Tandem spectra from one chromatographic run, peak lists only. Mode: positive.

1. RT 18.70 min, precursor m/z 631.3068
81.0696 / 51
137.1320 / 100
138.1357 / 8
313.0726 / 91
314.0746 / 24
315.0818 / 6
341.0638 / 71
342.0703 / 12
344.0704 / 5
359.0775 / 17
360.0891 / 5

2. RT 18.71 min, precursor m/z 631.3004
81.0698 / 38
137.1326 / 100
138.1373 / 11
269.0801 / 5
313.0706 / 100
314.0759 / 16
341.0640 / 55
342.0677 / 13
359.0777 / 18
360.0967 / 4

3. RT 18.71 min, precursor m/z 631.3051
81.0697 / 37
137.1326 / 100
138.1372 / 9
313.0699 / 98
314.0773 / 15
341.0620 / 56
341.1766 / 5
342.0654 / 9
342.0909 / 9
343.0814 / 5
359.0752 / 21

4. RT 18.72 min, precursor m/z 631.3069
81.0692 / 34
137.1328 / 100
138.1353 / 11
269.0819 / 4
313.0713 / 82
314.0737 / 10
341.0643 / 52
342.0688 / 10
359.0745 / 14

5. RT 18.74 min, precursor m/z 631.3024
81.0692 / 23
95.0826 / 4
137.1326 / 100
138.1363 / 13
313.0706 / 100
313.1744 / 5
314.0748 / 17
341.0646 / 53
342.0709 / 8
359.0717 / 16

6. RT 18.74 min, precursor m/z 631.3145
81.0707 / 32
95.0849 / 5
137.1320 / 100
138.1327 / 11
313.0703 / 91
314.0768 / 17
341.0652 / 58
342.0681 / 10
359.0751 / 26

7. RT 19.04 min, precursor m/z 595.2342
301.2169 / 89
535.2167 / 100

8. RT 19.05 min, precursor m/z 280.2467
67.0542 / 70
68.0556 / 6
69.0686 / 37
79.0511 / 13
81.0688 / 100
82.0723 / 11
83.0511 / 6
83.0845 / 25
85.0628 / 7
86.0607 / 14
93.0708 / 15
95.0853 / 71
96.0891 / 8
97.0650 / 7
97.1002 / 15
100.0758 / 7
105.0667 / 6
107.0862 / 17
109.1007 / 66
110.0963 / 6
111.0788 / 7
111.1239 / 5
114.0906 / 7
119.0821 / 7
121.1026 / 16
123.1187 / 16
133.1015 / 7
135.1143 / 6
137.1325 / 9
145.1026 / 5
147.1161 / 11
149.1272 / 9
163.1448 / 5
175.1437 / 5
219.2390 / 7
263.2458 / 7

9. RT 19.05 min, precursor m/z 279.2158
67.0537 / 71
69.0690 / 29
72.0787 / 5
79.0536 / 8
81.0699 / 93
83.0854 / 30
84.0889 / 6
86.0674 / 5
93.0711 / 18
95.0850 / 100
96.0913 / 5
97.0642 / 6
97.1002 / 14
99.0777 / 5
105.0725 / 6
107.0845 / 11
109.0994 / 53
114.0915 / 5
119.0868 / 10
121.0995 / 10
123.1154 / 25
125.0948 / 8
133.0990 / 5
135.1233 / 10
137.1313 / 5
142.1263 / 6
147.1205 / 7
149.1304 / 7
161.1396 / 5
163.1471 / 4
219.2065 / 4

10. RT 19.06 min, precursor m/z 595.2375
247.1292 / 94
273.2221 / 86
535.2220 / 100
536.2460 / 78
574.0229 / 84

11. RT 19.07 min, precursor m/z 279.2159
65.0420 / 4
67.0541 / 75
69.0687 / 24
79.0542 / 15
81.0695 / 100
82.0694 / 4
83.0847 / 27
86.0619 / 5
91.0562 / 6
93.0699 / 18
94.0724 / 4
95.0853 / 96
96.0893 / 8
97.0608 / 5
97.0995 / 13
100.0736 / 8
105.0712 / 7
107.0857 / 9
109.0995 / 53
110.1066 / 8
111.0799 / 4
111.1119 / 6
119.0866 / 7
121.1016 / 11
123.0839 / 7
123.1170 / 21
124.1171 / 4
128.1083 / 4
133.1282 / 5
135.1184 / 7
147.1145 / 6
149.1326 / 6

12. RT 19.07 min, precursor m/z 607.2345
137.1339 / 84
241.2027 / 74
291.1609 / 88
313.2676 / 91
353.6911 / 100
425.4754 / 83
575.2354 / 72

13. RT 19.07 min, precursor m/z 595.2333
297.1643 / 30
335.2004 / 35
493.2337 / 33
535.2358 / 100
568.0088 / 36

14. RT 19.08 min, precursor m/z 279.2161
67.0539 / 67
68.0590 / 5
69.0704 / 11
79.0535 / 7
81.0700 / 100
82.0732 / 8
83.0854 / 12
91.0552 / 5
93.0727 / 7
95.0851 / 73
96.0882 / 7
97.1019 / 11
107.0857 / 11
109.1006 / 49
110.1011 / 7
111.0769 / 4
111.1176 / 4
119.0836 / 7
121.1002 / 10
123.1165 / 23
133.1020 / 4
135.1210 / 4
137.1334 / 7
147.1192 / 4
161.1324 / 5
199.1140 / 4

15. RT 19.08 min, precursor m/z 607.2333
137.1300 / 44
273.1615 / 77
274.1532 / 52
400.1438 / 40
419.1935 / 42
481.2756 / 40
535.2903 / 48
547.2410 / 96
548.2201 / 100
579.2825 / 89
580.2783 / 54

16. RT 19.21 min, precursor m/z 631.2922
81.0727 / 14
95.1026 / 4
137.1310 / 100
138.1426 / 6
149.0936 / 5
175.0942 / 5
181.0559 / 4
203.0518 / 9
297.0783 / 15
298.0764 / 4
300.2085 / 6
313.0676 / 18
341.0604 / 28
342.0762 / 6
343.0698 / 6
359.0722 / 6
495.2118 / 4

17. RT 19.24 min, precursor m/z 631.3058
67.0625 / 6
79.0542 / 5
81.0687 / 29
137.1327 / 100
138.1349 / 12
161.0917 / 5
186.1079 / 5
241.0893 / 4
251.0540 / 5
297.0729 / 23
298.0758 / 5
299.1506 / 5
301.0702 / 6
313.0718 / 47
314.0744 / 14
341.0632 / 35
342.0629 / 13
343.0749 / 13
359.0794 / 16
414.2239 / 5
595.3286 / 4

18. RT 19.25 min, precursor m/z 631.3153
81.0700 / 29
95.0877 / 7
109.0964 / 4
135.1172 / 6
137.1328 / 100
138.1362 / 14
251.0678 / 5
269.0808 / 5
297.0738 / 9
298.0869 / 7
313.0670 / 48
314.0786 / 8
315.0860 / 5
341.0652 / 49
342.0628 / 11
342.7139 / 4
359.0720 / 21
360.0652 / 5
415.2210 / 4

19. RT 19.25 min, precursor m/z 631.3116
79.0537 / 4
81.0692 / 29
137.1328 / 100
138.1335 / 17
181.0476 / 5
297.0754 / 13
299.1891 / 4
313.0687 / 60
314.0745 / 14
331.2005 / 6
340.1131 / 4
341.0652 / 49
342.0756 / 10
359.0755 / 19
360.0631 / 4
361.0908 / 5
419.2275 / 5
479.1993 / 5
533.4073 / 5

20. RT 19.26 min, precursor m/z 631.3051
81.0696 / 30
82.0742 / 6
95.0917 / 7
137.1308 / 100
138.1364 / 8
159.1161 / 6
181.0515 / 5
251.0486 / 5
269.0736 / 10
283.1719 / 6
297.0751 / 11
299.1955 / 8
313.0717 / 68
314.0706 / 12
325.0722 / 5
326.2493 / 7
335.1734 / 7
341.0635 / 66
341.1631 / 6
342.0842 / 20
359.0769 / 17
496.2241 / 5
563.1064 / 5

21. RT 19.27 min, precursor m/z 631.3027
81.0688 / 40
95.0897 / 8
137.1326 / 100
138.1315 / 15
163.0360 / 5
297.0818 / 12
311.1841 / 6
313.0732 / 41
314.0746 / 7
315.0813 / 5
341.0680 / 53
342.0708 / 14
343.0916 / 10
348.7624 / 4
359.0761 / 11
360.0930 / 5
441.9623 / 4
496.3553 / 5

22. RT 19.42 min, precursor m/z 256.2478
69.0669 / 16
71.0846 / 28
72.0921 / 9
74.0605 / 14
81.0838 / 11
83.0847 / 16
88.0756 / 100
97.0667 / 11
102.0899 / 85
103.0943 / 14
105.0655 / 10
107.0853 / 8
116.1057 / 21
117.1091 / 9
130.1240 / 13
215.1024 / 8

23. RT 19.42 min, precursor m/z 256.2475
58.0791 / 5
67.0525 / 5
69.0694 / 11
71.0867 / 10
74.0604 / 17
81.0651 / 5
83.0874 / 8
84.0811 / 7
85.0911 / 5
88.0754 / 100
100.0729 / 6
102.0904 / 51
103.0939 / 4
114.0961 / 6
116.1062 / 18
130.1259 / 5
172.1909 / 5
186.1877 / 6
193.0956 / 5

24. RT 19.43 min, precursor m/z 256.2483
67.0624 / 4
69.0710 / 4
70.0617 / 4
71.0553 / 5
71.0865 / 9
72.0809 / 5
74.0611 / 22
85.1002 / 13
86.0593 / 5
88.0754 / 100
89.0757 / 9
97.0597 / 5
97.0988 / 5
100.0789 / 8
102.0920 / 49
111.0808 / 6
116.1068 / 21
130.1200 / 9
153.1661 / 5
172.1685 / 5
200.2009 / 5
238.2574 / 6

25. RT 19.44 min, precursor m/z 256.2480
69.0694 / 8
71.0483 / 8
71.0868 / 15
72.0798 / 4
74.0598 / 33
83.0863 / 14
85.1032 / 7
86.0631 / 8
88.0757 / 100
95.0847 / 7
97.1024 / 7
100.0780 / 6
102.0911 / 76
103.0926 / 6
116.1078 / 20
130.1221 / 7
144.1407 / 10
158.1531 / 10
186.1860 / 4

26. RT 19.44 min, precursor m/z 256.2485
60.0432 / 5
67.0536 / 5
69.0685 / 16
71.0852 / 15
74.0594 / 28
81.0690 / 6
83.0845 / 7
85.1006 / 10
86.0602 / 6
88.0762 / 100
95.0863 / 7
97.1007 / 6
102.0903 / 78
109.1034 / 4
116.1068 / 26
130.1234 / 9
144.1368 / 6
172.1728 / 7

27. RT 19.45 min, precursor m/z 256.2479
55.0303 / 4
69.0699 / 16
71.0483 / 7
71.0854 / 19
72.0824 / 5
74.0599 / 38
81.0679 / 8
83.0852 / 13
85.1044 / 9
88.0755 / 100
89.0778 / 10
93.0718 / 8
95.0831 / 5
97.1040 / 4
100.0786 / 7
102.0900 / 58
103.0979 / 4
111.0838 / 4
116.1059 / 21
125.0959 / 7
130.1179 / 7
144.1333 / 6
186.1865 / 5

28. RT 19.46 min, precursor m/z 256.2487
69.0700 / 7
71.0504 / 12
71.0852 / 22
74.0602 / 21
83.0870 / 13
86.0580 / 4
88.0753 / 100
89.0794 / 10
97.1014 / 6
100.0781 / 7
102.0916 / 54
107.0834 / 4
116.1076 / 20
121.1063 / 4
130.1251 / 5
144.1392 / 7
158.1505 / 5

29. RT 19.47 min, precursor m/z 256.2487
69.0696 / 9
71.0463 / 5
71.0872 / 12
74.0608 / 22
83.0854 / 9
85.1010 / 6
86.0588 / 6
88.0753 / 100
97.0992 / 9
100.0768 / 4
102.0918 / 68
114.0901 / 4
116.1062 / 14

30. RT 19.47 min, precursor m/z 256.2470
69.0683 / 10
71.0836 / 13
74.0608 / 31
81.0711 / 6
83.0849 / 11
85.1008 / 7
88.0752 / 100
95.0844 / 5
102.0908 / 57
114.0905 / 4
116.1064 / 15
130.1191 / 6
172.1662 / 4

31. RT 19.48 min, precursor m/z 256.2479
69.0669 / 10
71.0478 / 7
71.0852 / 18
74.0586 / 23
81.0695 / 5
83.0856 / 10
88.0753 / 100
89.0785 / 9
97.0644 / 4
100.0746 / 4
102.0913 / 51
103.0950 / 5
114.0939 / 4
116.1067 / 17
130.1227 / 7

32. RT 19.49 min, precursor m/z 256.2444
69.0691 / 14
71.0473 / 5
71.0849 / 22
74.0586 / 28
81.0674 / 4
83.0863 / 13
85.1023 / 8
86.0586 / 8
88.0756 / 100
93.0690 / 6
95.0866 / 7
97.0982 / 8
100.0755 / 7
102.0907 / 50
103.0940 / 7
107.0818 / 6
111.0794 / 5
114.0916 / 8
116.1048 / 26
130.1296 / 6
172.1718 / 6

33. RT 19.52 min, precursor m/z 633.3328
81.0693 / 47
108.1042 / 7
137.1318 / 100
138.1386 / 16
203.1103 / 6
245.0780 / 11
247.1215 / 6
269.1703 / 6
291.2704 / 6
299.2235 / 6
313.0756 / 26
325.0720 / 18
326.0642 / 6
341.0700 / 6
343.0791 / 20
361.0999 / 14
362.0911 / 9

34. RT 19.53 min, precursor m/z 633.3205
67.0519 / 6
81.0693 / 35
83.0866 / 6
137.1319 / 100
138.1337 / 11
241.1288 / 6
245.0837 / 9
246.0762 / 6
251.0461 / 6
295.0804 / 16
300.9319 / 6
313.0727 / 19
313.1899 / 7
316.1932 / 6
325.0761 / 6
326.1292 / 6
341.0623 / 18
342.0596 / 7
343.0798 / 13
344.0839 / 6
347.2195 / 6
361.1008 / 8
362.0925 / 6
562.4746 / 6

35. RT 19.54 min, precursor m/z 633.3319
81.0704 / 28
82.0738 / 5
137.1330 / 100
138.1374 / 15
139.1313 / 5
163.0419 / 12
218.1461 / 6
233.0384 / 8
245.0773 / 17
246.1003 / 5
297.0851 / 11
297.1294 / 7
301.2074 / 6
313.0710 / 20
314.0774 / 9
325.0676 / 15
325.1422 / 6
341.0621 / 10
343.0862 / 26
344.0865 / 7
361.0484 / 5
361.0954 / 17

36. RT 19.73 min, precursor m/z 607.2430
297.2248 / 16
313.1723 / 21
547.2294 / 100
547.3802 / 19
548.2335 / 43

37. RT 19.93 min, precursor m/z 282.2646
67.0540 / 19
69.0690 / 92
70.0687 / 10
71.0479 / 7
71.0849 / 30
72.0512 / 7
79.0545 / 12
81.0720 / 26
83.0497 / 13
83.0854 / 100
84.0862 / 9
85.0239 / 6
85.1010 / 10
86.0620 / 16
86.0980 / 7
93.0725 / 11
95.0844 / 27
97.0647 / 20
97.1004 / 56
100.0764 / 25
107.0845 / 27
109.1006 / 24
111.0812 / 28
111.1159 / 20
114.0935 / 27
121.1012 / 26
123.1168 / 7
125.0977 / 22
128.1064 / 11
135.1171 / 18
139.1176 / 7
167.1416 / 10
170.1487 / 7
177.1628 / 9
205.2232 / 6
240.2701 / 9

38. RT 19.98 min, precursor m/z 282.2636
67.0534 / 16
69.0697 / 84
70.0725 / 5
71.0854 / 26
72.0471 / 5
72.0825 / 6
79.0531 / 12
81.0694 / 35
83.0855 / 100
84.0859 / 5
85.1015 / 20
86.0616 / 22
86.0991 / 6
93.0698 / 18
95.0859 / 36
97.0648 / 26
97.1019 / 56
98.0693 / 5
100.0758 / 34
107.0866 / 15
109.1030 / 15
111.0815 / 19
111.1175 / 19
114.0916 / 28
121.1014 / 27
123.1173 / 6
125.0951 / 12
125.1308 / 5
128.1096 / 9
135.1151 / 15
139.1125 / 5
139.1338 / 5
142.1214 / 8
149.1333 / 11
153.1297 / 6
163.1467 / 7

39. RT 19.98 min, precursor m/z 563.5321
83.0850 / 4
114.0899 / 4
135.1140 / 5
247.2482 / 4
248.2422 / 4
265.2508 / 15
266.2566 / 5
282.2803 / 100
283.2815 / 18

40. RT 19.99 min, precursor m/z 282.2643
67.0551 / 17
69.0694 / 96
70.0744 / 7
71.0481 / 5
71.0846 / 40
72.0798 / 12
79.0534 / 16
81.0695 / 40
83.0504 / 6
83.0856 / 100
84.0851 / 7
85.1018 / 17
86.0593 / 25
93.0712 / 18
95.0866 / 45
97.0648 / 30
97.1018 / 75
100.0757 / 48
107.0862 / 26
109.1006 / 25
111.0803 / 24
111.1176 / 21
114.0913 / 36
121.1019 / 19
123.1160 / 6
125.0968 / 12
125.1314 / 5
128.1068 / 14
135.1183 / 21
139.1099 / 12
142.1231 / 7
149.1334 / 11
153.1303 / 6
163.1453 / 7
240.2655 / 7
247.2457 / 5

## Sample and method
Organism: Eremophila prolata
Instrument: micrOTOF-Q II
Study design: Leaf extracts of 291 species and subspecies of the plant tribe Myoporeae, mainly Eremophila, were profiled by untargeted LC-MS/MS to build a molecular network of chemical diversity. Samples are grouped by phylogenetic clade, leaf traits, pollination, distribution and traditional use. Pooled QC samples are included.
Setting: eremean
Phylogenetic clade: h11
Material: leaf extract
Dataset: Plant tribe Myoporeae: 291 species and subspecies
